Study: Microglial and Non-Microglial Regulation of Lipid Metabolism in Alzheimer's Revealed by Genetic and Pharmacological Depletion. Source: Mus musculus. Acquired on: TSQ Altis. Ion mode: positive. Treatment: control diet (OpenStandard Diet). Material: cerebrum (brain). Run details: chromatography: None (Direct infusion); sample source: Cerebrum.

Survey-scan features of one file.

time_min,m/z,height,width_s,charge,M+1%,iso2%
0.08,620.2,1.2e5,8,-,-,-
0.10,882.4,1.4e5,44,-,-,-
0.10,946.5,1.1e5,44,-,-,-
0.12,869.1,1.7e5,17,-,-,-
0.12,923.3,1.5e5,12,-,-,-
0.12,861.1,1.2e5,10,-,-,-
0.13,895.7,1.7e5,18,-,-,-
0.13,913.0,1.5e5,17,-,-,-
0.13,963.4,1.0e5,11,-,-,-
0.15,941.3,1.7e5,8,-,-,-
0.15,988.9,1.5e5,20,-,-,-
0.17,902.9,1.8e5,5,-,-,-
0.17,855.4,1.7e5,10,-,-,-
0.17,964.2,1.5e5,10,-,-,-
0.17,939.2,1.4e5,14,-,-,-
0.17,826.9,1.3e5,8,-,-,-
0.17,533.6,1.1e5,6,-,-,-
0.18,883.2,1.6e5,9,-,-,-
0.18,606.7,1.5e5,15,-,-,-
0.18,987.1,1.0e5,42,-,-,-
0.22,911.6,1.8e5,19,-,-,-
0.22,826.0,1.4e5,5,-,-,-
0.23,866.0,1.6e5,11,-,-,-
0.23,902.5,1.5e5,7,-,-,-
0.23,952.7,1.4e5,16,-,-,-
0.23,824.0,1.1e5,6,-,-,-
0.25,892.6,1.8e5,11,-,-,-
0.25,527.5,1.7e5,5,-,-,-
0.25,862.3,1.7e5,44,-,-,-
0.25,958.4,1.7e5,40,1,85,-
0.25,927.5,1.5e5,34,-,-,-
0.25,872.2,1.5e5,14,-,-,-
0.25,961.4,1.4e5,10,-,-,-
0.25,995.3,1.3e5,47,-,-,-
0.25,951.8,1.3e5,45,-,-,-
0.27,877.2,1.7e5,10,-,-,-
0.27,944.9,1.3e5,9,-,-,-
0.28,997.5,9.9e4,41,-,-,-
0.30,908.1,1.5e5,7,-,-,-
0.30,876.3,1.4e5,18,-,-,-
